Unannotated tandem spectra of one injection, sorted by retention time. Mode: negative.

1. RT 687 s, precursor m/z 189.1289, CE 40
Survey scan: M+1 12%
59.0140   0.20
99.9267   0.16
101.1383   0.11
115.9206   0.18
130.9445   0.12
158.0481   0.11
177.0066   0.10
189.1290   1.00

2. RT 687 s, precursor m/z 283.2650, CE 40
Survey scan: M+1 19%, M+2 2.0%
70.8158   0.01
283.2652   1.00

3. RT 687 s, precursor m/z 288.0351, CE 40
73.0786   0.31
81.0543   0.27
142.9249   0.68
275.9462   0.29
288.0348   1.00

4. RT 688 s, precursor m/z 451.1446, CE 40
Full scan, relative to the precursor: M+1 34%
99.9262   0.81
115.9210   0.59
116.9289   1.00
129.9114   0.28
161.9304   0.27
257.0414   0.33
302.2751   0.41
302.3080   0.42

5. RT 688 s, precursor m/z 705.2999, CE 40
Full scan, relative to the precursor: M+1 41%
53.7588   0.63
72.3934   0.77
78.4363   0.81
85.0295   1.00
110.4010   0.71
145.2412   0.80
279.8675   0.88
282.1145   0.76

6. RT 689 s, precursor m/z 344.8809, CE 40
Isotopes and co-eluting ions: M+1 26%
80.9723   0.11
142.9257   1.00
182.1713   0.09
274.0852   0.10
338.1170   0.09
344.8803   0.27

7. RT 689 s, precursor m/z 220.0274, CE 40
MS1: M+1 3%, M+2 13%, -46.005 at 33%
87.0066   0.03
88.0060   0.05
89.0024   0.08
117.9290   0.05
118.9258   0.04
119.9247   0.02
143.9252   0.08
175.9522   0.02
202.8516   0.02
220.0272   1.00

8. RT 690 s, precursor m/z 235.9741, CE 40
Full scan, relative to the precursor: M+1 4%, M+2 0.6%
59.0140   1.00
60.0174   0.02
191.9845   0.08
208.9510   0.03
235.9741   0.05

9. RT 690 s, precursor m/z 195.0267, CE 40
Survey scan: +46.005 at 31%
87.8694   0.27
112.9181   0.30
130.1225   0.32
131.0150   0.39
132.0132   0.49
176.8963   1.00

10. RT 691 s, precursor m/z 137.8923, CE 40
64.2027   0.11
137.8920   1.00

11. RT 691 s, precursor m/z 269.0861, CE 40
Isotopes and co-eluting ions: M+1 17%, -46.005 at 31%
205.1248   0.28
269.0862   1.00

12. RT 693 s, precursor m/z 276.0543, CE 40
122.9147   0.11
130.0180   0.61
131.0139   1.00
142.9253   0.31
144.0327   0.20
145.0299   0.39
149.1247   0.11
232.0466   0.21
261.8618   0.18
276.0547   0.46

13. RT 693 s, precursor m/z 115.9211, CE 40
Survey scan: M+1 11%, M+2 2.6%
99.9261   0.40
100.9263   0.01
115.9210   1.00

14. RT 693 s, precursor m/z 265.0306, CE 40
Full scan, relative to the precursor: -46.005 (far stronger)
131.0145   0.20
133.0095   1.00
142.9257   0.25
210.0661   0.08
221.0241   0.14
265.0315   0.26

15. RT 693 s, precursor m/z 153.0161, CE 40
60.5475   0.05
70.4908   0.06
102.4957   0.06
133.0096   1.00
153.0165   0.18

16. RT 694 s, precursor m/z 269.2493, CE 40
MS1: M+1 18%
129.9198   0.16
269.2493   1.00

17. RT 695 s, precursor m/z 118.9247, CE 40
99.9260   0.02
101.9243   0.05
101.9309   0.01
118.9247   1.00

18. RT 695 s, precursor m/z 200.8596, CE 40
59.0140   0.03
99.9261   1.00
100.9262   0.04
200.8598   0.71

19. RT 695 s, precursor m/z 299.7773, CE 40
160.9902   0.09
198.8599   0.09
199.8521   1.00
299.7759   0.52

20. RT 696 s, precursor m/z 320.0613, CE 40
59.9183   0.64
149.1269   0.98
174.0246   0.83
196.9220   0.88
287.2167   0.83
302.2813   1.00

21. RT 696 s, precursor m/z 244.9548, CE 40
141.9296   0.02
142.9254   1.00
143.9247   0.08
234.7996   0.02
244.9553   0.55

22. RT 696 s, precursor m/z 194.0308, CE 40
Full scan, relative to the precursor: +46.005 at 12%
59.0140   0.99
79.8689   0.49
91.0896   0.56
131.0141   0.88
146.1821   0.52
176.8960   1.00
176.9143   0.55

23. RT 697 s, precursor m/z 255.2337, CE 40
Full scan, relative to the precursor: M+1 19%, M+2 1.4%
190.0052   0.01
255.2337   1.00

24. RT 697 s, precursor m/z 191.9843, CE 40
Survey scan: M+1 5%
59.0141   1.00
59.9856   0.05
69.8873   0.04
90.0648   0.04
107.9264   0.07
108.9871   0.04
129.9139   0.04

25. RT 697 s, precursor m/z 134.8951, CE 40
99.9261   0.06
117.9192   0.01
134.8951   1.00

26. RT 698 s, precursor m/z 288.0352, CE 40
59.0140   0.27
70.9488   0.19
142.9253   0.29
288.0378   1.00

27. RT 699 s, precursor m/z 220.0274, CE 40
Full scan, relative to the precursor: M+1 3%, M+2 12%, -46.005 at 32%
88.0060   0.05
89.0024   0.09
117.9286   0.04
118.9258   0.04
143.9255   0.09
175.9521   0.02
202.0167   0.02
202.8512   0.05
220.0271   1.00

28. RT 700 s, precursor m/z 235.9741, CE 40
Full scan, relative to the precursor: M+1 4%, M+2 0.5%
59.0140   1.00
60.0174   0.02
191.9846   0.08
208.9509   0.03
235.9738   0.05

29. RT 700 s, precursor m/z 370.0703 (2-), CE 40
59.0140   0.53
62.7698   0.16
71.3872   0.16
111.4684   0.15
116.1491   0.17
121.0297   1.00
178.0276   0.29
326.0620   0.24
326.5648   0.21
704.4163   0.20

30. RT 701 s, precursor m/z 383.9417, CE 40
59.0139   1.00
193.9632   0.21
235.9743   0.33
280.2690   0.20
368.1482   0.24

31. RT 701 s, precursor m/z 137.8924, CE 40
76.8709   0.09
129.9123   0.11
137.8921   1.00

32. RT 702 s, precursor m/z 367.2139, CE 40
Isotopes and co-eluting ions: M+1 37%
96.3862   0.97
101.1391   0.92
113.4519   0.86
135.8385   0.88
177.1261   0.84
216.6131   1.00

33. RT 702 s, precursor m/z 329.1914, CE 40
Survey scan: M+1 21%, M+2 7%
141.9288   0.44
142.9253   1.00
147.0509   0.25
172.0465   0.31
190.8603   0.27
282.7437   0.30
329.1931   0.47

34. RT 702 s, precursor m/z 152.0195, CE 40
132.0131   1.00
133.0094   0.40
152.0197   0.24

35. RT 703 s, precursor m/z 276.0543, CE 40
73.0751   0.14
130.0177   0.81
131.0140   1.00
142.9253   0.26
143.9252   0.23
144.0334   0.36
145.0300   0.56
232.0476   0.46
261.8614   0.14
276.0544   0.42

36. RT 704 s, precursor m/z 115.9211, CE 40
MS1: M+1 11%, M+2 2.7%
99.9261   0.42
100.9263   0.01
115.9210   1.00

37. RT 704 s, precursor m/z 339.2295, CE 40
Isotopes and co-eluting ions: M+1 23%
52.9434   0.22
79.9722   0.23
101.0912   0.28
111.0918   0.22
339.2268   1.00

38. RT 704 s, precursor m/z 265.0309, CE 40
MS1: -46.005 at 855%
103.0070   0.06
131.0137   0.22
133.0095   1.00
142.9249   0.15
164.8438   0.07
221.0231   0.20
247.0207   0.06
253.1214   0.06
265.0311   0.22

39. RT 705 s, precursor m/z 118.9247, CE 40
91.1139   0.01
99.9262   0.02
101.9243   0.04
102.9302   0.01
118.9246   1.00

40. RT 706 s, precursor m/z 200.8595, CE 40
59.0141   0.03
99.9261   1.00
100.9264   0.04
200.8596   0.68

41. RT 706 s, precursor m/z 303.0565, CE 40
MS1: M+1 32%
130.0181   0.19
173.0280   0.36
174.0247   1.00
175.0206   0.31
261.0433   0.18
287.0387   0.80

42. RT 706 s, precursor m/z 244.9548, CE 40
141.9288   0.02
142.9253   1.00
143.9250   0.07
144.9227   0.03
172.9402   0.02
214.9083   0.01
214.9457   0.02
226.8539   0.02
244.9554   0.51

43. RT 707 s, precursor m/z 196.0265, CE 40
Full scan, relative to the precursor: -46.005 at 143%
95.9308   0.26
132.0134   1.00
133.0094   0.53

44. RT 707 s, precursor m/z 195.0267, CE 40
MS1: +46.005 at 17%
59.0139   0.63
66.9701   0.31
97.1077   0.29
102.8689   0.32
107.8497   0.31
131.0146   0.69
132.0132   0.83
175.0225   0.50
176.8956   1.00

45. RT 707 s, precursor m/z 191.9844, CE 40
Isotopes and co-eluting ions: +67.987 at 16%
55.2681   0.05
59.0140   1.00
67.9722   0.05
95.4302   0.05
107.9266   0.08

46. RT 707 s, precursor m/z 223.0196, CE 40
59.0106   0.16
66.7336   0.17
104.4427   0.15
113.8097   0.20
114.1773   0.22
120.7081   0.18
197.7220   0.20
223.0199   1.00

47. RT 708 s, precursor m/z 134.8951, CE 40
99.9262   0.06
117.9195   0.01
134.8951   1.00

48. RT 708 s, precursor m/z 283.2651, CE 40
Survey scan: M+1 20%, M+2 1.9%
70.8155   0.01
283.2651   1.00

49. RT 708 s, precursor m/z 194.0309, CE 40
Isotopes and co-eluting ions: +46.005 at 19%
57.0548   0.25
59.0141   1.00
130.0181   0.32
149.1260   0.29
176.8961   0.73

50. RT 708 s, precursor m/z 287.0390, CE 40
117.9952   0.21
142.9257   0.48
208.1738   0.19
287.0394   1.00

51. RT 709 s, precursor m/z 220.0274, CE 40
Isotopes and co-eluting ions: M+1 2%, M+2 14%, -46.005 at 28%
88.0062   0.04
89.0025   0.08
117.9289   0.05
118.9253   0.02
143.9252   0.08
175.9520   0.02
176.0198   0.02
202.0167   0.03
202.8517   0.03
220.0273   1.00

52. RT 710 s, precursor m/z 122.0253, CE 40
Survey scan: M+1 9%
66.0351   0.46
94.0300   1.00
120.1287   0.15
122.0251   0.98

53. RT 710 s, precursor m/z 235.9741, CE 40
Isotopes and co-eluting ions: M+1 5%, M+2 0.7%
59.0140   1.00
60.0174   0.02
177.0923   0.01
191.9845   0.08
192.1168   0.01
208.9509   0.02
235.9741   0.05

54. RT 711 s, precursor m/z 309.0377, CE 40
135.3055   0.64
148.8998   0.60
195.4521   0.76
199.8517   1.00
208.4506   0.71

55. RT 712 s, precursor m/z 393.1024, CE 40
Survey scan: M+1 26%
99.9262   1.00
115.9212   0.13
116.9291   0.22
171.9477   0.16
180.8500   0.07
277.8257   0.06
302.2926   0.09
372.6968   0.06
393.1029   0.43

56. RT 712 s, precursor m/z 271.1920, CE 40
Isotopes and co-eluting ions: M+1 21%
72.0461   0.20
125.9044   0.19
167.9277   0.22
169.9087   0.27
209.1925   0.28
220.8675   0.22
229.9301   0.38
232.1693   0.23
271.1940   1.00

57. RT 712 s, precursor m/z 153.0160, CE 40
67.5089   0.06
69.9641   0.06
99.6421   0.07
114.1761   0.08
133.0098   1.00
153.0161   0.18

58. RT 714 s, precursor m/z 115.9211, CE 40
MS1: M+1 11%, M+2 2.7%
99.9261   0.39
100.9263   0.01
115.9211   1.00

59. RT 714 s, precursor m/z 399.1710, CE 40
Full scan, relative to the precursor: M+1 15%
102.0062   0.10
154.9481   1.00
199.8507   0.16
258.2079   0.11
399.1703   0.11

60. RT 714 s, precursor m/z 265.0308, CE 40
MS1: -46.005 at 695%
56.8889   0.07
111.1412   0.06
131.0140   0.20
133.0096   1.00
133.9599   0.06
142.9251   0.17
162.9910   0.06
221.0242   0.21
265.0314   0.32

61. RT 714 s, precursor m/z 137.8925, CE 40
50.0048   0.10
86.0081   0.13
137.8919   1.00

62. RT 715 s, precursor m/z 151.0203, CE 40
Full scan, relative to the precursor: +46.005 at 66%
111.9579   0.06
118.8997   0.14
131.0141   1.00
132.0133   0.27
136.0164   0.19

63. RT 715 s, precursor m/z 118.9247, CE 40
95.9300   0.01
99.9262   0.02
101.9245   0.05
102.9301   0.01
110.1153   0.01
118.9247   1.00

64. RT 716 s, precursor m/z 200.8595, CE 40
59.0141   0.03
99.9056   0.01
99.9261   1.00
100.9264   0.04
200.8597   0.71

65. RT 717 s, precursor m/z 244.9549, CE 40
78.0277   0.01
142.9253   1.00
143.9255   0.09
163.8138   0.01
193.2241   0.02
214.9445   0.02
226.8557   0.03
244.9554   0.47

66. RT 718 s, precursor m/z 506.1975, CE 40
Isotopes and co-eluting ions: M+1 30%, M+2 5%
55.0419   0.87
80.9680   0.99
146.9036   0.87
198.0223   1.00
244.1935   0.92
292.2072   0.95

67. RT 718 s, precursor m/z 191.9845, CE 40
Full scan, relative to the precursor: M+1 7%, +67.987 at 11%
59.0141   1.00
59.9034   0.03
107.9263   0.05
164.7998   0.04
178.1642   0.05

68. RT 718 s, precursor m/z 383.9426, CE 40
59.0140   1.00
100.1261   0.21
117.1296   0.23
155.1824   0.20
193.9631   0.21
235.9747   0.31

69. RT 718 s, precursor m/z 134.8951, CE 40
99.9261   0.07
117.9189   0.01
134.8951   1.00

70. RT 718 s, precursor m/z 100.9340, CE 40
99.9262   1.00
99.9466   0.01
100.9263   0.17
100.9340   0.30
100.9553   0.01
101.0611   0.14

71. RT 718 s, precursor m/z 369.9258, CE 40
59.0140   1.00
81.8691   0.27
240.1716   0.29
241.7463   0.25
303.3048   0.29

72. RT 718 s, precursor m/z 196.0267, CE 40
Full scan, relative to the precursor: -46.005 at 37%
60.9064   0.34
97.9314   0.36
132.0129   1.00
133.0097   0.45
176.0197   0.97
178.0170   0.43

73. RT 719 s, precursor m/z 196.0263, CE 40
57.9045   0.44
132.0135   0.82
133.0092   0.79
176.0204   1.00
178.0190   0.56

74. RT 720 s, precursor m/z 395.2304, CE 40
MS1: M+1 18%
59.0140   1.00
129.9070   0.67
205.0467   0.63
302.2897   0.69
334.3230   0.61

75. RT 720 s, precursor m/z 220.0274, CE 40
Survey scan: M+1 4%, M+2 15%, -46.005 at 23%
62.0754   0.02
87.0066   0.03
88.0059   0.04
89.0028   0.09
117.9288   0.06
118.9251   0.04
143.9253   0.08
175.9515   0.03
202.8525   0.05
220.0272   1.00

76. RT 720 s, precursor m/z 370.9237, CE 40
59.0140   1.00
73.0698   0.33
232.8280   0.34

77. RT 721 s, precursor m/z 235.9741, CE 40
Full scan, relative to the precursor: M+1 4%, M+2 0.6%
59.0140   1.00
60.0174   0.02
191.9847   0.08
208.9511   0.03
235.9741   0.05

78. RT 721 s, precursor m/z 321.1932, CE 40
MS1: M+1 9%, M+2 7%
76.9703   0.40
80.9653   0.06
94.9810   0.06
115.0568   0.04
142.9257   0.05
150.9896   0.10
208.1146   0.04
303.1819   0.38
305.1617   0.07
321.1928   1.00

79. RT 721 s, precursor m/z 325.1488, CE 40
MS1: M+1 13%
129.9120   0.05
142.0448   0.05
183.0131   0.39
325.1472   1.00

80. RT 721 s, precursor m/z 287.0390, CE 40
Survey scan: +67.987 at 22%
56.7130   0.35
76.7449   0.27
89.7964   0.26
127.7626   0.31
142.9253   0.72
287.0393   1.00

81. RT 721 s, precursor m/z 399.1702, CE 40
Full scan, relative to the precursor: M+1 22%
51.9448   0.06
60.0022   0.07
68.0655   0.07
70.0743   0.07
129.9189   0.08
154.9477   1.00
199.8531   0.09

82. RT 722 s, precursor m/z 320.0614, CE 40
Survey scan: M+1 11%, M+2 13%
55.8979   1.00
57.6329   0.82
69.5672   0.86
75.4162   0.83
94.1366   0.80
149.1389   0.90
170.4227   0.85
172.9598   0.93
177.2723   0.87
257.6822   0.84

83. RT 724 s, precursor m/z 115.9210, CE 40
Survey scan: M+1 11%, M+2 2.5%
99.9261   0.39
100.9264   0.01
115.9210   1.00

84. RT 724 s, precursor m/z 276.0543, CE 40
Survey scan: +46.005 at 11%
130.0177   1.00
131.0140   0.89
142.9256   0.25
143.9257   0.13
144.0330   0.31
145.0300   0.37
166.1570   0.10
232.0468   0.30
243.8508   0.11
276.0546   0.38

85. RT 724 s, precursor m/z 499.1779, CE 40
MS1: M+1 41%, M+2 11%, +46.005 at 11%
91.9881   0.13
158.9507   0.14
172.9657   0.14
302.2807   0.38
302.3147   0.14
499.1803   1.00

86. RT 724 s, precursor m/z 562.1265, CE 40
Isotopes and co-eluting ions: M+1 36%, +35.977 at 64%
109.8787   0.46
228.0431   0.43
285.8675   0.46
502.1028   1.00

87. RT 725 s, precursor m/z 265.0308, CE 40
59.0138   0.13
104.0623   0.07
131.0138   0.24
133.0095   1.00
133.0193   0.13
142.9251   0.18
220.9811   0.08
221.0242   0.24
247.0211   0.09
265.0298   0.30

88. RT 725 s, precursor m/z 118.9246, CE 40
99.9260   0.02
101.9243   0.04
101.9305   0.01
102.9305   0.01
118.9246   1.00

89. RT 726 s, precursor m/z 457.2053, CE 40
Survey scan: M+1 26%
75.0260   0.45
97.0299   0.65
119.0507   1.00
283.1913   0.35
302.2748   0.37
302.3102   0.51

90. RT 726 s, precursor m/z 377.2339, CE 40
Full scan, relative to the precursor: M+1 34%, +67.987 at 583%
80.9653   1.00
101.1357   0.79
122.1605   0.63
225.1616   0.64

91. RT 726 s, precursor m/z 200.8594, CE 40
59.0141   0.03
99.9261   1.00
100.9262   0.04
200.8596   0.69

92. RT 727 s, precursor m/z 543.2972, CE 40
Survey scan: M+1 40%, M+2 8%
73.0266   0.12
131.0140   0.31
147.9627   0.09
157.1240   1.00
175.8989   0.10
302.2860   0.19
327.7794   0.09
423.1852   0.10
458.7548   0.12
474.6588   0.12

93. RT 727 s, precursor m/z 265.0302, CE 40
59.0140   0.09
66.9420   0.06
127.1348   0.06
131.0142   0.19
133.0096   1.00
142.9251   0.18
221.0241   0.21
247.0212   0.07
265.0307   0.22

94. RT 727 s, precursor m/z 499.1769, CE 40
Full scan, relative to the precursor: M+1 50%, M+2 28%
74.9149   0.52
136.0127   0.51
234.9275   0.54
276.2365   0.47
499.1779   1.00

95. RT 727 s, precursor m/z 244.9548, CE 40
105.1005   0.01
141.9288   0.02
142.8895   0.01
142.9253   1.00
143.9249   0.07
144.9237   0.01
244.9553   0.47

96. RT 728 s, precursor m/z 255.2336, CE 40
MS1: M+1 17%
63.8080   0.01
255.2338   1.00

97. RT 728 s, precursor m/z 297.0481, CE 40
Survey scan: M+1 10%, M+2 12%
56.9944   0.19
59.0217   0.17
139.1619   0.21
149.0101   0.56
160.1758   0.20
264.9863   0.30
281.0161   0.20
297.0476   1.00

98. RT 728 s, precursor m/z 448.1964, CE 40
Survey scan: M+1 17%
52.1367   0.72
56.4031   0.77
70.0336   0.78
144.0008   0.88
366.3862   1.00

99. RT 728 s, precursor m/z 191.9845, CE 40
59.0140   1.00
65.9656   0.04
80.9697   0.05
107.9265   0.07
150.9340   0.05

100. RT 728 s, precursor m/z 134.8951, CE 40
99.9261   0.06
117.9192   0.01
134.8950   1.00

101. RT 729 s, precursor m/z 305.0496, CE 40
98.9918   0.17
125.1541   0.16
130.0178   0.33
173.0280   0.49
174.0246   1.00
175.0208   0.21
184.8461   0.16
214.0144   0.17
287.0376   0.93
305.0459   0.29

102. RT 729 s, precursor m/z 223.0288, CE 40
64.9782   0.04
71.0672   0.04
74.9911   0.11
99.9275   0.05
149.0102   0.10
166.0645   0.21
178.1557   0.06
179.0136   0.07
195.1407   0.16
223.0297   1.00

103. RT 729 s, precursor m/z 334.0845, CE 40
50.9848   0.25
59.0141   0.48
157.1240   1.00
209.7685   0.27
252.2372   0.25
309.3597   0.32
319.6868   0.28
334.0847   0.43

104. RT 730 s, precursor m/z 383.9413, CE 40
59.0140   1.00
84.0802   0.15
179.1086   0.15
190.7758   0.19

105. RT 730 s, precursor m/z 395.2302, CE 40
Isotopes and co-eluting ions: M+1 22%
59.0138   1.00
67.8804   0.45
95.8592   0.54
130.0188   0.56

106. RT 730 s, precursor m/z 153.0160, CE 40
80.9706   0.05
129.9103   0.06
133.0097   1.00
153.0164   0.23

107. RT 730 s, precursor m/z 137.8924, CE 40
71.1554   0.13
99.6468   0.11
106.8488   0.13
137.8919   1.00

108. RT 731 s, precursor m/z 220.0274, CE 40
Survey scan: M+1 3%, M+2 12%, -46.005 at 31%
88.0060   0.05
89.0027   0.08
117.9288   0.06
118.9256   0.03
142.9265   0.03
143.9257   0.06
175.9515   0.03
202.8522   0.03
208.8941   0.02
220.0272   1.00

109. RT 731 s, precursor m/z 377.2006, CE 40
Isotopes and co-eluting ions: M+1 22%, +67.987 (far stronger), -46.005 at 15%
79.9575   1.00
80.9655   0.31
104.8816   0.17
114.9304   0.18
163.9225   0.14
213.8394   0.15
280.0760   0.15
302.2737   0.16
302.3068   0.27
377.1988   0.82

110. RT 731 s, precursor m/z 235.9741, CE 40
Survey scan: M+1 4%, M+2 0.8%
59.0140   1.00
60.0173   0.02
191.9845   0.08
208.9512   0.02
235.9742   0.05

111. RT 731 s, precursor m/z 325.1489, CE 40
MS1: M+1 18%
61.8072   0.11
71.4685   0.11
79.9580   0.09
139.3298   0.09
176.6010   0.09
183.0130   0.49
188.4225   0.11
229.4628   0.10
325.1492   1.00

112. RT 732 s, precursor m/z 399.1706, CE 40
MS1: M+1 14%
65.0109   0.06
154.9480   1.00
172.9601   0.07
199.8534   0.06
302.2790   0.07
399.1694   0.10

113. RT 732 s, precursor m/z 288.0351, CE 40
59.0136   0.15
142.9249   0.34
165.8762   0.17
189.1169   0.15
288.0363   1.00

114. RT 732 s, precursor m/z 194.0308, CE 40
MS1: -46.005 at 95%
52.7468   0.50
57.6372   0.46
59.0139   1.00
120.1051   0.49
148.1322   0.52

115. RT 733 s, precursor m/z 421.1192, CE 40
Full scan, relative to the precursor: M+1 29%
85.9268   0.20
190.0630   0.26
237.8725   0.30
353.1606   0.23
354.0181   0.28
421.1167   1.00

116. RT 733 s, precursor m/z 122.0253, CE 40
66.0352   0.32
68.0199   0.15
94.0300   1.00
122.0248   0.89

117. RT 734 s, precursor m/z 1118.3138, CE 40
127.0518   0.90
128.0356   1.00
208.1096   0.82
1006.0964   0.69
1032.4467   0.68
1089.1423   0.58

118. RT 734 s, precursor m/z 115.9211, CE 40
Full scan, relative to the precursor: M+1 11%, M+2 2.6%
99.9261   0.40
100.9261   0.01
115.9210   1.00

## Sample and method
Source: Mus musculus
Instrument: Thermo Q Exactive HF hybrid Orbitrap
Material: anterior cingulate cortex
Genotype: Shank3b knockout
Sample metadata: treatment: KO
Study: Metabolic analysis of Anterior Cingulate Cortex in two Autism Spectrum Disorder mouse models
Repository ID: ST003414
